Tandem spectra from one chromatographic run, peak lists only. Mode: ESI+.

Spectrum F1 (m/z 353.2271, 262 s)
143.069 / 12%; 208.110 / 11%; 267.170 / 14%; 293.219 / 13%; 303.681 / 13%; 312.762 / 13%; 330.214 / 11%; 345.664 / 13%; 351.212 / 43%; 353.231 / 100%

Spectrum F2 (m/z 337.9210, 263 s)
105.126 / 56%; 109.101 / 58%; 129.989 / 51%; 175.032 / 55%; 229.953 / 62%; 260.170 / 86%; 291.096 / 51%; 319.080 / 73%; 336.187 / 55%; 337.923 / 100%

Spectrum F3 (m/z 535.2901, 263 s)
176.208 / 81%; 224.773 / 61%; 251.129 / 68%; 339.120 / 64%; 391.088 / 61%; 454.199 / 63%; 465.397 / 72%; 479.487 / 65%; 533.263 / 73%; 533.316 / 100%

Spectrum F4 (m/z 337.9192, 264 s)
132.984 / 51%; 137.061 / 45%; 173.964 / 36%; 175.029 / 42%; 241.998 / 50%; 295.188 / 59%; 296.870 / 39%; 312.917 / 59%; 335.188 / 83%; 337.923 / 100%

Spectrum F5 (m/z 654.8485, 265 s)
137.054 / 27%; 239.934 / 24%; 335.180 / 21%; 337.091 / 24%; 337.921 / 100%; 339.917 / 42%; 355.904 / 21%; 361.157 / 24%; 382.956 / 21%; 538.924 / 28%

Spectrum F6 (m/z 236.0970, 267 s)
113.942 / 62%; 125.090 / 63%; 171.039 / 71%; 173.044 / 79%; 178.094 / 73%; 180.006 / 85%; 189.022 / 63%; 199.133 / 100%; 214.970 / 88%; 218.169 / 85%

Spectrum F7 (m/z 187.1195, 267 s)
90.013 / 22%; 109.104 / 33%; 125.099 / 30%; 155.106 / 27%; 167.067 / 22%; 171.105 / 35%; 180.012 / 38%; 185.100 / 27%; 187.116 / 100%

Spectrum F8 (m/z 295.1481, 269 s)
151.112 / 71%; 219.211 / 82%; 236.121 / 84%; 239.126 / 100%; 248.918 / 71%; 257.174 / 76%; 268.108 / 86%; 270.100 / 67%; 283.034 / 92%; 293.171 / 76%

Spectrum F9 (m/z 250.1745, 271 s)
141.055 / 27%; 173.097 / 26%; 207.138 / 31%; 209.047 / 27%; 209.107 / 25%; 228.997 / 35%; 229.118 / 37%; 229.965 / 38%; 233.130 / 30%; 250.177 / 100%

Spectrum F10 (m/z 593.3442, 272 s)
155.069 / 78%; 159.112 / 100%; 232.062 / 65%; 238.786 / 92%; 278.172 / 65%; 341.908 / 69%; 371.150 / 69%; 375.179 / 69%; 387.143 / 66%; 409.959 / 78%

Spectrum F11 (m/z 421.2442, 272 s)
223.135 / 28%; 234.113 / 28%; 256.147 / 22%; 256.966 / 27%; 321.210 / 23%; 326.931 / 22%; 335.144 / 20%; 418.869 / 20%; 419.197 / 22%; 419.235 / 100%

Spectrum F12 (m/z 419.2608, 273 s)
145.062 / 66%; 163.035 / 57%; 191.066 / 63%; 199.066 / 54%; 219.096 / 64%; 259.160 / 73%; 266.851 / 58%; 325.167 / 67%; 417.156 / 100%; 417.229 / 55%

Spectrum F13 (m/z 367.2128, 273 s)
100.984 / 35%; 168.059 / 56%; 197.807 / 36%; 251.111 / 34%; 311.208 / 38%; 360.057 / 35%; 365.138 / 81%; 365.197 / 51%; 365.225 / 44%; 367.214 / 100%

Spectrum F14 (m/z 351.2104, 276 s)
105.069 / 70%; 135.108 / 91%; 209.085 / 96%; 223.168 / 98%; 269.165 / 89%; 273.107 / 76%; 281.142 / 76%; 332.269 / 70%; 335.706 / 100%; 349.198 / 72%

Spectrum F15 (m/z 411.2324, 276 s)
161.107 / 42%; 227.131 / 40%; 240.157 / 35%; 287.130 / 31%; 333.173 / 44%; 347.094 / 37%; 365.231 / 34%; 409.220 / 100%; 409.698 / 42%; 411.230 / 95%

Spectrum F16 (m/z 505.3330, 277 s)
277.098 / 9%; 329.184 / 7%; 422.273 / 7%; 487.280 / 7%; 503.166 / 8%; 503.215 / 10%; 503.249 / 8%; 503.289 / 7%; 503.335 / 8%; 505.332 / 100%

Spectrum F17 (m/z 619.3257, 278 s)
110.076 / 38%; 195.056 / 37%; 264.078 / 36%; 463.428 / 42%; 470.123 / 35%; 475.268 / 36%; 551.317 / 41%; 576.549 / 100%; 617.371 / 36%; 619.317 / 68%

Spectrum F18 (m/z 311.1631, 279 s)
159.037 / 34%; 199.099 / 48%; 241.141 / 39%; 253.149 / 35%; 266.185 / 36%; 277.247 / 41%; 291.164 / 46%; 309.173 / 34%; 309.218 / 70%; 311.165 / 100%

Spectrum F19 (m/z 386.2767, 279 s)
109.095 / 34%; 134.076 / 30%; 224.088 / 36%; 281.255 / 39%; 282.239 / 31%; 309.203 / 31%; 313.181 / 32%; 355.997 / 45%; 359.147 / 29%; 386.275 / 100%

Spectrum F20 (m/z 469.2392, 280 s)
155.108 / 26%; 225.021 / 21%; 233.157 / 20%; 283.251 / 24%; 313.153 / 21%; 398.468 / 24%; 451.294 / 21%; 466.228 / 22%; 467.256 / 21%; 469.244 / 100%

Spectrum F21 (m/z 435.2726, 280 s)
155.113 / 39%; 200.106 / 59%; 265.105 / 56%; 299.048 / 40%; 321.156 / 46%; 353.138 / 42%; 371.189 / 46%; 393.142 / 44%; 433.251 / 62%; 435.277 / 100%

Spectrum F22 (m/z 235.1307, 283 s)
126.051 / 41%; 175.145 / 41%; 177.007 / 57%; 177.126 / 53%; 178.113 / 53%; 205.132 / 40%; 225.990 / 27%; 233.079 / 35%; 233.142 / 42%; 235.133 / 100%

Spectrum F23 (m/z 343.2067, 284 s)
122.043 / 38%; 135.006 / 34%; 207.043 / 37%; 235.094 / 42%; 278.116 / 37%; 281.232 / 34%; 286.126 / 37%; 323.185 / 48%; 335.082 / 39%; 343.208 / 100%

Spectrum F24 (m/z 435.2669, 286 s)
110.068 / 44%; 253.751 / 49%; 261.227 / 63%; 315.850 / 47%; 335.170 / 43%; 376.233 / 54%; 415.276 / 48%; 432.233 / 43%; 433.199 / 47%; 433.248 / 100%

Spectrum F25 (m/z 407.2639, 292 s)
105.056 / 100%; 123.077 / 47%; 137.058 / 49%; 153.023 / 43%; 168.974 / 39%; 187.124 / 48%; 215.121 / 33%; 281.178 / 46%; 380.708 / 47%; 405.272 / 39%

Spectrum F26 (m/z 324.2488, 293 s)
135.053 / 13%; 159.972 / 13%; 167.116 / 19%; 193.138 / 13%; 283.135 / 16%; 288.132 / 17%; 303.289 / 12%; 305.122 / 13%; 309.207 / 27%; 324.251 / 100%

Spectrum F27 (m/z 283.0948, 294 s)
90.979 / 47%; 105.071 / 31%; 149.134 / 34%; 150.000 / 35%; 199.007 / 29%; 208.894 / 33%; 223.126 / 41%; 263.238 / 35%; 265.234 / 31%; 283.094 / 100%

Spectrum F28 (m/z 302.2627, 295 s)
142.931 / 52%; 163.131 / 43%; 174.103 / 41%; 236.237 / 53%; 249.231 / 44%; 255.243 / 42%; 258.148 / 47%; 266.241 / 100%; 267.248 / 48%; 286.277 / 44%

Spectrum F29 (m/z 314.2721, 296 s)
130.990 / 35%; 149.061 / 30%; 176.983 / 34%; 184.964 / 29%; 198.987 / 32%; 276.138 / 32%; 278.244 / 100%; 279.246 / 32%; 294.211 / 33%; 295.229 / 36%

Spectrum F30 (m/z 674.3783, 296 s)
210.104 / 34%; 293.167 / 34%; 390.160 / 35%; 485.314 / 32%; 657.348 / 32%; 671.290 / 100%; 671.866 / 54%; 672.287 / 70%; 672.365 / 44%; 674.375 / 64%

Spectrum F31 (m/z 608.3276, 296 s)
79.102 / 78%; 173.104 / 80%; 243.142 / 97%; 415.170 / 75%; 433.193 / 69%; 553.694 / 76%; 575.298 / 83%; 579.794 / 75%; 605.291 / 100%; 605.869 / 86%

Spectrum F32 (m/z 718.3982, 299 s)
323.259 / 47%; 398.265 / 37%; 419.223 / 36%; 475.247 / 38%; 551.294 / 36%; 671.832 / 36%; 674.378 / 35%; 707.401 / 40%; 715.382 / 36%; 718.408 / 100%

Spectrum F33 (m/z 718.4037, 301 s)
101.026 / 28%; 143.084 / 24%; 296.102 / 24%; 323.275 / 25%; 426.196 / 25%; 652.362 / 23%; 707.428 / 23%; 715.914 / 28%; 716.429 / 30%; 718.404 / 100%

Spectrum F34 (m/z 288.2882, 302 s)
97.993 / 16%; 106.085 / 14%; 162.000 / 12%; 179.054 / 18%; 182.918 / 12%; 241.241 / 16%; 254.248 / 13%; 272.260 / 14%; 286.297 / 31%; 288.286 / 100%

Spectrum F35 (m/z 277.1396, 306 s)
143.043 / 17%; 161.089 / 10%; 163.053 / 13%; 176.896 / 12%; 211.211 / 19%; 213.127 / 11%; 216.971 / 17%; 222.188 / 7%; 236.130 / 13%; 277.142 / 100%

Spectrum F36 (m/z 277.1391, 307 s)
105.915 / 11%; 186.176 / 9%; 219.146 / 9%; 235.134 / 10%; 245.123 / 13%; 255.164 / 8%; 257.219 / 11%; 265.076 / 8%; 275.200 / 13%; 277.141 / 100%

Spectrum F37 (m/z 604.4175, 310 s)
279.132 / 7%; 301.192 / 7%; 312.231 / 8%; 338.265 / 100%; 338.684 / 8%; 339.268 / 28%; 341.293 / 7%; 523.858 / 7%; 585.343 / 9%; 594.348 / 7%

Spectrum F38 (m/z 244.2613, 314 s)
140.121 / 43%; 160.874 / 24%; 198.132 / 31%; 221.032 / 19%; 229.211 / 26%; 242.289 / 29%; 244.264 / 100%

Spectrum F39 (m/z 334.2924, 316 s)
91.055 / 19%; 167.106 / 20%; 211.092 / 23%; 215.129 / 20%; 240.184 / 24%; 280.269 / 42%; 316.228 / 24%; 316.281 / 49%; 317.297 / 22%; 334.296 / 100%

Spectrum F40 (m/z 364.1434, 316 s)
90.002 / 52%; 148.049 / 56%; 156.075 / 50%; 181.084 / 100%; 305.178 / 44%; 322.906 / 50%; 327.216 / 47%; 327.263 / 43%; 341.129 / 79%; 343.226 / 46%

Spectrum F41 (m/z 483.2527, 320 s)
156.134 / 13%; 195.095 / 13%; 211.092 / 13%; 213.115 / 12%; 213.174 / 12%; 249.077 / 14%; 259.083 / 12%; 449.305 / 12%; 463.245 / 13%; 483.252 / 100%

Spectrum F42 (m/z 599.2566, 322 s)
133.064 / 6%; 142.939 / 21%; 227.133 / 8%; 248.192 / 7%; 311.121 / 16%; 312.123 / 10%; 567.308 / 8%; 567.346 / 8%; 597.355 / 13%; 599.262 / 100%

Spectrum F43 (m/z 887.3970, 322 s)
74.999 / 26%; 142.945 / 23%; 223.183 / 20%; 287.346 / 23%; 311.126 / 47%; 352.278 / 56%; 514.002 / 24%; 599.268 / 25%; 601.271 / 21%; 887.394 / 100%

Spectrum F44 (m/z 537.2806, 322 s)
109.064 / 15%; 207.143 / 13%; 261.173 / 15%; 279.209 / 13%; 297.161 / 15%; 311.125 / 100%; 312.122 / 28%; 313.121 / 17%; 319.187 / 18%; 439.145 / 16%

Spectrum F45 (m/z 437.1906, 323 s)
130.010 / 4%; 153.085 / 4%; 229.145 / 4%; 239.100 / 4%; 305.247 / 4%; 358.277 / 4%; 366.144 / 4%; 416.749 / 5%; 435.276 / 6%; 437.192 / 100%

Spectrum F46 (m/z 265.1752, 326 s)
123.116 / 30%; 135.117 / 27%; 137.124 / 13%; 174.172 / 20%; 183.950 / 28%; 222.188 / 25%; 223.189 / 31%; 263.111 / 28%; 263.203 / 27%; 265.174 / 100%

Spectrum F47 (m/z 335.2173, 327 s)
84.960 / 83%; 143.086 / 93%; 149.051 / 100%; 199.822 / 74%; 239.026 / 76%; 256.169 / 91%; 271.183 / 81%; 276.148 / 78%; 277.211 / 74%; 319.226 / 65%

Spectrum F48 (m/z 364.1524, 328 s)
76.019 / 30%; 136.928 / 37%; 154.933 / 30%; 162.893 / 29%; 275.170 / 29%; 305.111 / 85%; 323.110 / 100%; 324.116 / 31%; 341.134 / 77%; 359.140 / 48%

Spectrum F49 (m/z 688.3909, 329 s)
135.106 / 28%; 142.936 / 25%; 199.164 / 41%; 311.124 / 22%; 375.198 / 25%; 425.181 / 23%; 463.262 / 24%; 592.656 / 30%; 602.351 / 22%; 688.393 / 100%

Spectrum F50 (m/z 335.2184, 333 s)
95.087 / 3%; 216.195 / 16%; 249.153 / 21%; 289.140 / 8%; 317.132 / 19%; 317.195 / 12%; 320.226 / 17%; 333.147 / 16%; 333.187 / 22%; 335.222 / 100%

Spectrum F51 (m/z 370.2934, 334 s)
133.066 / 42%; 263.232 / 71%; 268.262 / 100%; 269.305 / 39%; 289.147 / 45%; 311.126 / 98%; 311.296 / 39%; 312.134 / 52%; 368.266 / 70%; 370.296 / 52%

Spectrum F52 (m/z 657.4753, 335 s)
176.134 / 44%; 233.172 / 46%; 268.258 / 100%; 268.284 / 48%; 273.844 / 51%; 338.093 / 42%; 489.031 / 42%; 526.732 / 43%; 655.375 / 43%; 657.474 / 42%

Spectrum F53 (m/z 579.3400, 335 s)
142.939 / 22%; 148.076 / 14%; 267.149 / 12%; 296.219 / 13%; 310.281 / 24%; 311.128 / 100%; 312.128 / 32%; 313.127 / 12%; 313.133 / 21%; 441.091 / 14%

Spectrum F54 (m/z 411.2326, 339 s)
130.007 / 14%; 140.073 / 15%; 177.128 / 11%; 227.058 / 11%; 309.304 / 16%; 330.156 / 17%; 365.158 / 14%; 373.115 / 13%; 408.264 / 12%; 411.232 / 100%

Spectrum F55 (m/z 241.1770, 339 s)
100.024 / 88%; 125.096 / 98%; 153.129 / 78%; 159.119 / 100%; 177.131 / 86%; 181.086 / 96%; 207.177 / 69%; 219.136 / 100%; 221.186 / 82%; 239.201 / 55%

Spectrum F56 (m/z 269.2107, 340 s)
107.044 / 87%; 133.974 / 72%; 195.095 / 94%; 211.204 / 81%; 224.036 / 68%; 227.085 / 100%; 235.194 / 64%; 249.152 / 83%; 251.201 / 62%; 267.192 / 72%

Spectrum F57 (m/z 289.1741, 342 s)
142.833 / 76%; 169.160 / 53%; 225.176 / 46%; 231.931 / 100%; 269.141 / 25%; 277.038 / 59%; 286.863 / 54%

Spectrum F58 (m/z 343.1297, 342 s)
182.885 / 14%; 184.828 / 14%; 192.088 / 15%; 213.045 / 14%; 219.868 / 17%; 256.229 / 14%; 300.155 / 19%; 305.115 / 18%; 341.267 / 19%; 343.127 / 100%

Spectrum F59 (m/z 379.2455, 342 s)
225.977 / 38%; 312.132 / 24%; 322.294 / 22%; 333.233 / 25%; 335.169 / 34%; 337.205 / 26%; 349.936 / 24%; 363.243 / 25%; 377.227 / 43%; 379.242 / 100%

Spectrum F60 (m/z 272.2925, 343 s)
120.085 / 15%; 135.085 / 16%; 183.082 / 16%; 229.154 / 13%; 230.222 / 16%; 231.253 / 14%; 255.221 / 12%; 257.247 / 14%; 259.749 / 12%; 272.293 / 100%

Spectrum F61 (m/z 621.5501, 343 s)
107.084 / 29%; 221.112 / 31%; 226.957 / 29%; 237.168 / 27%; 322.272 / 100%; 323.274 / 94%; 343.134 / 28%; 435.221 / 28%; 535.349 / 35%; 619.359 / 44%

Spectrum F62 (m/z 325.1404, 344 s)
125.096 / 19%; 134.030 / 17%; 142.938 / 33%; 224.130 / 25%; 240.073 / 13%; 283.271 / 15%; 309.200 / 17%; 323.071 / 19%; 323.274 / 13%; 325.141 / 100%

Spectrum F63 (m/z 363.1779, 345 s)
115.034 / 19%; 126.962 / 21%; 198.917 / 28%; 239.146 / 19%; 282.997 / 19%; 283.221 / 100%; 284.225 / 18%; 325.140 / 40%; 325.176 / 41%; 360.347 / 20%

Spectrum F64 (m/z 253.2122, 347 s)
105.073 / 29%; 124.125 / 35%; 135.120 / 32%; 141.119 / 32%; 151.111 / 30%; 217.191 / 34%; 235.208 / 42%; 240.005 / 33%; 251.180 / 32%; 253.214 / 100%

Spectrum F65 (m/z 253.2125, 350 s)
143.107 / 26%; 153.018 / 33%; 159.024 / 27%; 165.130 / 28%; 179.193 / 29%; 181.156 / 25%; 191.177 / 27%; 209.107 / 35%; 251.177 / 29%; 253.213 / 100%

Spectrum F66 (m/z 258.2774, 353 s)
96.091 / 13%; 113.104 / 12%; 151.920 / 13%; 193.121 / 12%; 193.188 / 15%; 205.010 / 18%; 238.150 / 14%; 256.268 / 25%; 256.300 / 94%; 258.277 / 100%

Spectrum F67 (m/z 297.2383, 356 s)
147.121 / 10%; 162.916 / 10%; 225.141 / 10%; 228.080 / 11%; 257.252 / 14%; 259.814 / 11%; 271.209 / 15%; 294.198 / 11%; 295.213 / 14%; 297.239 / 100%

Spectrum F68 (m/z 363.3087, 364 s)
133.083 / 15%; 147.848 / 19%; 174.133 / 15%; 177.121 / 18%; 195.121 / 73%; 257.246 / 25%; 261.260 / 17%; 265.112 / 19%; 361.237 / 17%; 363.308 / 100%

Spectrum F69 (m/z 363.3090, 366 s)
104.908 / 31%; 134.092 / 30%; 134.118 / 52%; 169.189 / 35%; 175.854 / 37%; 177.116 / 30%; 195.119 / 100%; 301.279 / 29%; 361.228 / 34%; 363.310 / 94%

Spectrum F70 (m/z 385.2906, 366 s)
111.117 / 39%; 240.237 / 37%; 255.227 / 42%; 267.214 / 38%; 341.165 / 29%; 341.698 / 21%; 348.155 / 28%; 382.302 / 31%; 383.327 / 45%; 385.292 / 100%

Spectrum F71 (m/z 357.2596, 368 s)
157.118 / 13%; 244.217 / 13%; 295.188 / 14%; 296.314 / 12%; 299.172 / 12%; 337.239 / 13%; 340.154 / 13%; 355.153 / 11%; 355.236 / 12%; 357.261 / 100%

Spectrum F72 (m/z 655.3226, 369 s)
142.938 / 21%; 157.110 / 15%; 171.102 / 10%; 252.292 / 10%; 273.166 / 12%; 339.153 / 18%; 340.159 / 17%; 652.436 / 11%; 653.352 / 15%; 655.327 / 100%

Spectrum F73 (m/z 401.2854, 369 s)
144.088 / 34%; 214.040 / 26%; 239.244 / 40%; 296.295 / 50%; 318.196 / 40%; 319.286 / 46%; 328.694 / 29%; 399.172 / 43%; 399.336 / 31%; 401.285 / 100%

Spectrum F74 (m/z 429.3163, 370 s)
136.919 / 10%; 203.104 / 10%; 282.287 / 9%; 322.317 / 18%; 324.321 / 9%; 342.419 / 10%; 355.776 / 9%; 383.147 / 10%; 426.365 / 9%; 429.318 / 100%

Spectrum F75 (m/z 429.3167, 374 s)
214.926 / 3%; 228.266 / 3%; 315.174 / 4%; 355.930 / 3%; 367.115 / 3%; 371.161 / 3%; 372.165 / 5%; 385.125 / 4%; 385.383 / 3%; 429.317 / 100%

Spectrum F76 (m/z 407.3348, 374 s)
150.911 / 26%; 154.935 / 28%; 177.117 / 31%; 240.150 / 28%; 285.281 / 26%; 295.151 / 26%; 339.160 / 100%; 340.160 / 33%; 405.258 / 50%; 407.335 / 63%

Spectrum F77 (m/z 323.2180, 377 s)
176.007 / 16%; 193.091 / 21%; 208.136 / 17%; 265.241 / 19%; 281.285 / 16%; 307.156 / 20%; 308.378 / 16%; 321.193 / 15%; 321.238 / 53%; 323.216 / 100%

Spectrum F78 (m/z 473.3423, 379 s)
339.154 / 13%; 384.161 / 7%; 390.146 / 7%; 407.146 / 12%; 408.171 / 8%; 411.141 / 6%; 435.171 / 6%; 462.208 / 7%; 471.406 / 8%; 473.341 / 100%

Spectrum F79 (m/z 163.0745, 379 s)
89.992 / 5%; 105.034 / 100%; 144.002 / 58%; 145.004 / 54%; 163.073 / 70%

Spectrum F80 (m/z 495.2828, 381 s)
121.100 / 2%; 178.113 / 2%; 227.200 / 7%; 229.049 / 2%; 286.126 / 2%; 316.257 / 2%; 337.283 / 3%; 401.190 / 2%; 492.808 / 2%; 495.286 / 100%

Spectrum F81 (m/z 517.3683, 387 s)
239.133 / 6%; 271.245 / 6%; 473.329 / 7%; 474.328 / 6%; 477.249 / 6%; 507.314 / 7%; 514.629 / 6%; 515.346 / 8%; 515.380 / 7%; 517.371 / 100%

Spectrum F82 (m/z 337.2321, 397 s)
194.093 / 12%; 203.099 / 10%; 235.015 / 10%; 249.876 / 11%; 269.149 / 8%; 299.238 / 9%; 311.195 / 8%; 323.816 / 9%; 335.148 / 10%; 337.233 / 100%

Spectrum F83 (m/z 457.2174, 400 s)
142.941 / 29%; 166.086 / 15%; 195.119 / 16%; 252.083 / 13%; 377.324 / 50%; 389.249 / 12%; 426.134 / 13%; 442.325 / 14%; 455.335 / 22%; 457.219 / 100%

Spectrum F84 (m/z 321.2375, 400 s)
180.175 / 5%; 215.212 / 4%; 226.954 / 4%; 248.214 / 4%; 263.193 / 4%; 280.264 / 5%; 314.711 / 5%; 317.032 / 6%; 319.225 / 23%; 321.240 / 100%

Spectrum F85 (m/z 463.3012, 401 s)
127.032 / 8%; 151.077 / 8%; 210.104 / 7%; 217.103 / 9%; 379.234 / 8%; 424.267 / 11%; 457.314 / 13%; 460.268 / 8%; 461.322 / 7%; 463.302 / 100%

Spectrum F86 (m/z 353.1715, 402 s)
132.085 / 11%; 138.870 / 11%; 142.940 / 9%; 233.191 / 10%; 242.128 / 9%; 295.291 / 12%; 332.297 / 9%; 338.339 / 16%; 350.270 / 10%; 353.172 / 100%

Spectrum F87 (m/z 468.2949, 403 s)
128.853 / 7%; 155.101 / 9%; 283.161 / 7%; 301.749 / 7%; 321.245 / 7%; 342.176 / 7%; 373.723 / 6%; 457.318 / 8%; 465.826 / 7%; 468.294 / 100%

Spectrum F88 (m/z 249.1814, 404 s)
131.081 / 96%; 137.096 / 100%; 145.145 / 98%; 177.060 / 87%; 192.886 / 87%; 199.943 / 17%; 235.876 / 96%

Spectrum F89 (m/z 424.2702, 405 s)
147.068 / 9%; 239.149 / 8%; 305.202 / 10%; 316.717 / 10%; 324.323 / 9%; 329.686 / 15%; 383.178 / 47%; 384.185 / 19%; 385.174 / 23%; 424.271 / 100%

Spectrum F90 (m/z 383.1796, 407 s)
142.940 / 5%; 174.848 / 4%; 193.024 / 5%; 247.102 / 4%; 300.937 / 4%; 330.193 / 5%; 365.178 / 4%; 379.424 / 4%; 380.747 / 8%; 383.183 / 100%

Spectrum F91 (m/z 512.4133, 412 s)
147.116 / 13%; 177.106 / 12%; 400.381 / 14%; 434.375 / 13%; 495.386 / 100%; 496.392 / 28%; 497.383 / 31%; 497.540 / 13%; 509.302 / 22%; 512.414 / 47%

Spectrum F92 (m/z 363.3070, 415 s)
133.085 / 28%; 135.051 / 33%; 164.990 / 31%; 225.105 / 32%; 226.957 / 32%; 237.791 / 40%; 261.154 / 32%; 297.248 / 58%; 303.740 / 31%; 363.305 / 100%

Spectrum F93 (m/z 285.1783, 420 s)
127.856 / 6%; 192.110 / 7%; 205.193 / 8%; 206.197 / 7%; 224.222 / 6%; 243.068 / 5%; 243.779 / 6%; 269.236 / 5%; 283.161 / 5%; 285.179 / 100%

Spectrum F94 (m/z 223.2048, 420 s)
107.084 / 33%; 119.091 / 31%; 121.106 / 27%; 123.115 / 43%; 131.839 / 24%; 152.151 / 24%; 205.193 / 100%; 206.254 / 29%; 208.070 / 26%; 223.201 / 80%

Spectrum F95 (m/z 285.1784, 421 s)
77.036 / 8%; 121.010 / 6%; 212.138 / 13%; 224.210 / 9%; 233.039 / 7%; 242.212 / 9%; 243.236 / 7%; 247.206 / 7%; 280.135 / 3%; 285.180 / 100%

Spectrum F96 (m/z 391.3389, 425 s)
100.926 / 33%; 133.081 / 32%; 219.184 / 35%; 250.183 / 31%; 258.843 / 37%; 262.170 / 48%; 264.182 / 31%; 266.760 / 33%; 355.052 / 33%; 391.336 / 100%

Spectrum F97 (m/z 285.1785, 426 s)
138.981 / 8%; 175.994 / 4%; 195.223 / 6%; 211.202 / 11%; 217.080 / 12%; 230.240 / 17%; 239.198 / 5%; 265.251 / 13%; 285.181 / 100%

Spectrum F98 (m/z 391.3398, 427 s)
122.103 / 43%; 133.085 / 100%; 148.935 / 45%; 149.034 / 47%; 151.094 / 46%; 177.114 / 45%; 195.121 / 59%; 236.179 / 44%; 355.285 / 44%; 366.152 / 46%

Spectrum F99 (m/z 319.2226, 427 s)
91.099 / 14%; 184.072 / 9%; 184.899 / 13%; 193.946 / 11%; 197.919 / 11%; 281.212 / 12%; 288.200 / 9%; 303.879 / 10%; 317.211 / 16%; 319.224 / 100%

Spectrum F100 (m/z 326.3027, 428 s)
121.100 / 10%; 166.130 / 12%; 233.243 / 11%; 234.228 / 15%; 251.243 / 10%; 304.209 / 15%; 304.955 / 12%; 307.267 / 11%; 310.303 / 12%; 326.305 / 100%

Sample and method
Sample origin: Homo sapiens
MS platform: maXis
Preparation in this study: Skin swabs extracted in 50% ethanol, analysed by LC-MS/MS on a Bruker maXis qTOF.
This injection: time: day 2; material: facial skin swab
Project: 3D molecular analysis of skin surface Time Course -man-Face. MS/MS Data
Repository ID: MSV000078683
